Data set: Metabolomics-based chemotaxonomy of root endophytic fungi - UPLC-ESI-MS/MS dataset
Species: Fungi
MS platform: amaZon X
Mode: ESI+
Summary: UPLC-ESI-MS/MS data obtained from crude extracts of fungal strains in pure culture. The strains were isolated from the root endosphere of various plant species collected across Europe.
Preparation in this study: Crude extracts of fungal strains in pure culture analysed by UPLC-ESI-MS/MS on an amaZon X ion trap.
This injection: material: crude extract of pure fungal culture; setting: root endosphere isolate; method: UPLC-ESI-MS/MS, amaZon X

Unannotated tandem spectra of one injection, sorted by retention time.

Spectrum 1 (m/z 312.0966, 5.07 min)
mass	rel. int. (%)
297.0864	17
295.1234	13
293.0516	56
292.0942	33
287.8971	16
281.9062	15
269.9193	13
268.9019	16
268.1077	25
218.0069	32
198.9361	14
197.1469	12
187.9428	32
176.9976	82
170.0860	29
169.0499	17
165.1719	14
164.9575	48
164.0159	36
163.0063	39
162.0981	13
160.1017	17
146.9909	12
145.0414	100
142.9943	15
142.1032	13
137.0462	25
123.0978	19

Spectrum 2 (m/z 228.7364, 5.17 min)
mass	rel. int. (%)
227.1780	6
211.1491	5
209.1400	15
186.9164	5
184.0523	14
183.0217	100
167.0107	6
123.1489	6

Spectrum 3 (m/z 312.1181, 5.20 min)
mass	rel. int. (%)
300.9501	30
294.0128	66
293.2109	77
292.0505	86
282.1291	49
277.0971	22
270.0476	26
268.9683	21
268.0262	23
267.0301	33
265.0135	55
259.8040	24
251.9985	23
240.0301	36
237.1329	45
225.1140	24
223.0487	26
214.9989	21
176.9783	77
175.9412	23
165.0110	100
163.9663	31
162.9988	89
160.0897	40
150.0213	21
148.0321	34
145.0568	94
142.0435	31

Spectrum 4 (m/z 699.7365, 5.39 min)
mass	rel. int. (%)
682.8422	25
682.2249	5
681.8743	100
681.2743	22
680.8974	25
680.2444	20
679.8613	85
647.1038	4

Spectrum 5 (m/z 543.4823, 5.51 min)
mass	rel. int. (%)
484.1963	4
483.1259	10
400.1280	4
399.0901	16
398.1198	100
338.1001	15
253.0108	5

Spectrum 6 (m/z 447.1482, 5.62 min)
mass	rel. int. (%)
439.1379	6
437.6677	8
436.8613	6
430.1594	33
429.1993	33
428.3013	7
428.1455	29
427.8073	6
427.1470	31
417.1218	6
416.0458	10
411.1794	7
410.1607	7
409.1952	14
405.9236	6
402.1427	9
398.0290	19
333.0454	35
304.0835	16
303.0207	100
285.0322	78
283.1660	7
265.0989	12
259.0151	8
238.1695	9
237.1106	80
209.1467	22
155.1297	28

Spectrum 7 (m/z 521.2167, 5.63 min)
mass	rel. int. (%)
504.1389	20
503.1505	100
358.1181	13

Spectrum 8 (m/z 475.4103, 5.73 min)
mass	rel. int. (%)
458.1280	16
457.1408	89
440.1694	7
439.1495	39
252.1047	11
251.0542	52
224.1085	23
223.0995	100
196.1480	9
195.1168	55
167.1175	5

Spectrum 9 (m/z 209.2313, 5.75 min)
mass	rel. int. (%)
193.9278	13
193.0842	8
191.0363	100
189.0912	16
182.1158	5
181.0792	7
177.9594	8
176.9906	10
167.0356	6
163.0121	20
151.0061	8
149.9597	7
149.1169	11
147.0793	15
146.1779	8
145.0531	9
140.9906	6
135.0498	9
133.1586	17
123.1210	12
122.9049	23
108.9905	14
105.0798	10

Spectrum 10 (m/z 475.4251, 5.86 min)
mass	rel. int. (%)
458.1349	24
457.1487	74
456.1793	24
455.3661	4
441.0760	4
440.1412	17
439.1994	48
421.1523	4
341.2414	4
310.1005	5
269.0858	5
252.0813	5
251.1101	42
231.0467	5
224.0767	10
223.1121	100
196.1161	6
195.1618	59

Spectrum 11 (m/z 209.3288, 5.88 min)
mass	rel. int. (%)
193.1455	10
191.0278	100
190.0236	12
189.0811	69
178.9978	23
177.1346	11
174.1155	8
173.0529	8
165.0485	19
163.0402	46
162.0361	11
161.1140	54
158.9345	8
152.0210	9
151.0658	18
149.9595	9
149.0376	53
147.0413	13
145.0697	11
137.0487	33
135.0827	24
133.1563	39
123.0228	32
121.9902	8
121.0507	7
107.0451	11
105.1048	8

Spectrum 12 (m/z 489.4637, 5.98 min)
mass	rel. int. (%)
472.1754	10
471.1769	50
454.1444	5
453.1257	20
265.1188	25
238.1125	14
237.1169	100
210.1607	6
209.1012	35
181.0677	4
